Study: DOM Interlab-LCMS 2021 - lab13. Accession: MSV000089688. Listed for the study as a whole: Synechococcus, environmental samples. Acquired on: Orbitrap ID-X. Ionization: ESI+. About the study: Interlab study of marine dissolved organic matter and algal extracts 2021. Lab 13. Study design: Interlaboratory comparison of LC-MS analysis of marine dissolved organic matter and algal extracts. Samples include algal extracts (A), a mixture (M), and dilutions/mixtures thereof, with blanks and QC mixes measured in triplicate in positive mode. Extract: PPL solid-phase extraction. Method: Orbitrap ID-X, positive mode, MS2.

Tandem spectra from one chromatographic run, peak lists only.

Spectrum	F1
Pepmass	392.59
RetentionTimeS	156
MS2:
149.17 / 1.000
392.60 / 0.639
150.18 / 0.537
392.56 / 0.382
392.53 / 0.159
375.53 / 0.128
71.16 / 0.113
167.20 / 0.088
357.47 / 0.068
392.65 / 0.066

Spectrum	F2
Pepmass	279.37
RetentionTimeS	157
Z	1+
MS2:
279.37 / 1.000
279.41 / 0.422
219.27 / 0.302
149.17 / 0.242
201.25 / 0.095
279.45 / 0.088
261.38 / 0.065
262.37 / 0.057
247.35 / 0.053
74.13 / 0.046

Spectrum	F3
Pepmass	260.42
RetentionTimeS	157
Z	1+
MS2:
260.42 / 1.000
96.18 / 0.139
260.39 / 0.125
149.24 / 0.048
86.18 / 0.034
132.23 / 0.031
143.26 / 0.029
72.15 / 0.029
102.16 / 0.028
183.29 / 0.027

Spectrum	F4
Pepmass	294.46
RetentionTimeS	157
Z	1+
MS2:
294.46 / 1.000
294.50 / 0.318
263.23 / 0.231
221.18 / 0.206
294.42 / 0.135
277.39 / 0.078
173.54 / 0.060
263.36 / 0.037
276.43 / 0.036
234.38 / 0.033

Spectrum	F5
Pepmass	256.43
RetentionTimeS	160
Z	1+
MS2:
89.15 / 1.000
239.39 / 0.761
133.22 / 0.557
177.29 / 0.102
151.25 / 0.065
256.40 / 0.057
256.41 / 0.053
256.52 / 0.051
195.32 / 0.047
256.44 / 0.040

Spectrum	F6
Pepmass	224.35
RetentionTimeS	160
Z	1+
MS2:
114.08 / 1.000
142.10 / 0.525
224.39 / 0.452
224.35 / 0.405
160.13 / 0.227
93.16 / 0.226
132.11 / 0.168
165.22 / 0.153
121.18 / 0.101
57.00 / 0.086

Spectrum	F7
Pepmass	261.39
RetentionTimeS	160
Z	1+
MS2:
261.39 / 1.000
183.29 / 0.176
72.15 / 0.124
132.23 / 0.096
261.43 / 0.080
84.13 / 0.079
243.37 / 0.075
102.16 / 0.068
86.18 / 0.042
173.54 / 0.038

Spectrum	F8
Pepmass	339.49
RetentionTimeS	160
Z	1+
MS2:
339.49 / 1.000
339.53 / 0.678
339.46 / 0.218
321.46 / 0.211
339.57 / 0.200
321.43 / 0.153
322.45 / 0.153
307.43 / 0.117
322.41 / 0.116
173.54 / 0.115

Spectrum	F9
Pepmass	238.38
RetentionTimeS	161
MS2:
89.15 / 1.000
133.22 / 0.389
238.42 / 0.230
238.38 / 0.182
192.29 / 0.149
238.34 / 0.130
197.31 / 0.089
132.21 / 0.089
220.35 / 0.073
206.29 / 0.066

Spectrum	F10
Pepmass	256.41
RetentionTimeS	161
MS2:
89.15 / 1.000
239.39 / 0.761
133.22 / 0.552
177.29 / 0.088
256.40 / 0.067
151.25 / 0.064
256.52 / 0.055
195.32 / 0.051
256.41 / 0.048
256.44 / 0.040

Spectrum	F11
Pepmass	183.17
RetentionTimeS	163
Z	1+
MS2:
114.08 / 1.000
132.10 / 0.579
73.01 / 0.226
160.13 / 0.185
57.00 / 0.138
91.04 / 0.111
119.09 / 0.110
142.10 / 0.106
123.20 / 0.095
183.30 / 0.086

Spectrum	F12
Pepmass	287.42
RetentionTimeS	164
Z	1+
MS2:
287.42 / 1.000
75.10 / 0.443
98.16 / 0.164
61.07 / 0.125
287.46 / 0.100
173.55 / 0.090
287.39 / 0.077
287.45 / 0.077
227.12 / 0.076
243.38 / 0.074

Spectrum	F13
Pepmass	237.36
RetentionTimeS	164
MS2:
237.36 / 1.000
237.39 / 0.538
166.25 / 0.364
120.20 / 0.341
177.28 / 0.166
219.37 / 0.161
205.30 / 0.158
219.33 / 0.155
237.32 / 0.149
237.31 / 0.137

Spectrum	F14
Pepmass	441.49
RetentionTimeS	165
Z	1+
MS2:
441.49 / 1.000
283.41 / 0.354
285.43 / 0.182
313.45 / 0.063
284.41 / 0.044
299.42 / 0.031
314.46 / 0.028
226.30 / 0.024
223.33 / 0.021
286.43 / 0.021

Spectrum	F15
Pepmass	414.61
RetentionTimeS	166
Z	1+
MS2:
101.16 / 1.000
173.54 / 0.385
129.22 / 0.362
414.58 / 0.285
99.14 / 0.276
175.27 / 0.273
379.48 / 0.245
379.51 / 0.219
397.51 / 0.212
157.24 / 0.180

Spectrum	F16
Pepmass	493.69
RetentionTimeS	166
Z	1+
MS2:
138.19 / 1.000
204.29 / 0.811
205.29 / 0.452
186.26 / 0.411
168.23 / 0.378
139.20 / 0.358
126.18 / 0.257
187.26 / 0.227
169.24 / 0.207
144.21 / 0.162

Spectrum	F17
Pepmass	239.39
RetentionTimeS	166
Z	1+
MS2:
89.15 / 1.000
90.15 / 0.615
134.22 / 0.309
133.22 / 0.243
226.29 / 0.161
70.13 / 0.074
222.33 / 0.068
173.54 / 0.044
196.32 / 0.042
180.28 / 0.041

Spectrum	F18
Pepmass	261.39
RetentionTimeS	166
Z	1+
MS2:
261.39 / 1.000
86.18 / 0.693
132.23 / 0.431
84.13 / 0.304
198.31 / 0.125
130.18 / 0.109
261.43 / 0.107
244.36 / 0.098
183.29 / 0.073
72.15 / 0.056

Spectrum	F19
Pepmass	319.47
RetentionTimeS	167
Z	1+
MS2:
176.27 / 1.000
144.21 / 0.771
84.13 / 0.757
116.19 / 0.537
319.48 / 0.396
319.45 / 0.290
159.22 / 0.181
158.24 / 0.157
302.42 / 0.082
319.52 / 0.082

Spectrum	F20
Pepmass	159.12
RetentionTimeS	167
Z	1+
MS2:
55.99 / 1.000
159.25 / 0.615
115.09 / 0.542
136.08 / 0.292
73.01 / 0.285
91.04 / 0.173
95.18 / 0.143
159.24 / 0.135
97.06 / 0.129
108.06 / 0.119

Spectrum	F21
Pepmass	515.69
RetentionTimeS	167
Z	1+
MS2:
515.70 / 1.000
173.54 / 0.186
312.41 / 0.180
463.58 / 0.041
313.42 / 0.038
515.74 / 0.033
481.61 / 0.030
499.64 / 0.026
463.55 / 0.025
240.83 / 0.023

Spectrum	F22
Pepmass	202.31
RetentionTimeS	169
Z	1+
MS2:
149.21 / 1.000
144.24 / 0.965
185.26 / 0.868
121.18 / 0.821
112.19 / 0.658
84.16 / 0.566
202.31 / 0.396
85.11 / 0.334
167.24 / 0.293
107.16 / 0.284

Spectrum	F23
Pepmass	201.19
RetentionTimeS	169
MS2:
132.10 / 1.000
123.20 / 0.431
116.09 / 0.352
114.08 / 0.329
151.22 / 0.293
160.13 / 0.288
72.12 / 0.272
95.18 / 0.244
81.15 / 0.208
150.13 / 0.195

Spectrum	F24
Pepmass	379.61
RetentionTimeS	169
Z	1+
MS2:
250.33 / 1.000
232.31 / 0.790
251.34 / 0.146
379.57 / 0.135
379.53 / 0.118
233.31 / 0.105
105.14 / 0.073
71.16 / 0.049
173.54 / 0.034
204.28 / 0.033

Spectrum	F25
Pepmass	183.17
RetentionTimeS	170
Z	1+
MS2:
114.08 / 1.000
132.10 / 0.576
73.01 / 0.201
160.13 / 0.195
57.00 / 0.128
123.20 / 0.124
91.04 / 0.111
119.09 / 0.105
142.10 / 0.100
155.14 / 0.066

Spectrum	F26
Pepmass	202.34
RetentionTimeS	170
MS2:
144.24 / 1.000
185.26 / 0.770
149.21 / 0.717
112.19 / 0.688
121.18 / 0.647
84.16 / 0.632
202.31 / 0.266
85.11 / 0.257
167.24 / 0.202
202.34 / 0.196

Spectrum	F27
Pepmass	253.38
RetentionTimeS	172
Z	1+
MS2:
103.14 / 1.000
89.15 / 0.688
133.22 / 0.425
87.13 / 0.392
131.20 / 0.240
121.21 / 0.190
253.41 / 0.187
59.11 / 0.172
207.33 / 0.168
253.37 / 0.154

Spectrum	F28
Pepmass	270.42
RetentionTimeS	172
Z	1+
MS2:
103.14 / 1.000
89.15 / 0.564
270.44 / 0.551
133.22 / 0.442
253.38 / 0.428
207.33 / 0.408
87.13 / 0.276
131.20 / 0.223
270.40 / 0.170
121.21 / 0.170

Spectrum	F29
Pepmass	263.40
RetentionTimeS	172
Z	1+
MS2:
263.40 / 1.000
263.36 / 0.366
245.37 / 0.341
245.33 / 0.239
231.27 / 0.099
245.30 / 0.088
263.44 / 0.083
217.35 / 0.076
263.43 / 0.076
231.34 / 0.069

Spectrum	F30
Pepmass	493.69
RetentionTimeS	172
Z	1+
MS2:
204.29 / 1.000
138.19 / 0.998
186.26 / 0.474
168.23 / 0.359
126.18 / 0.255
144.21 / 0.190
205.29 / 0.101
139.20 / 0.070
290.41 / 0.070
187.26 / 0.044
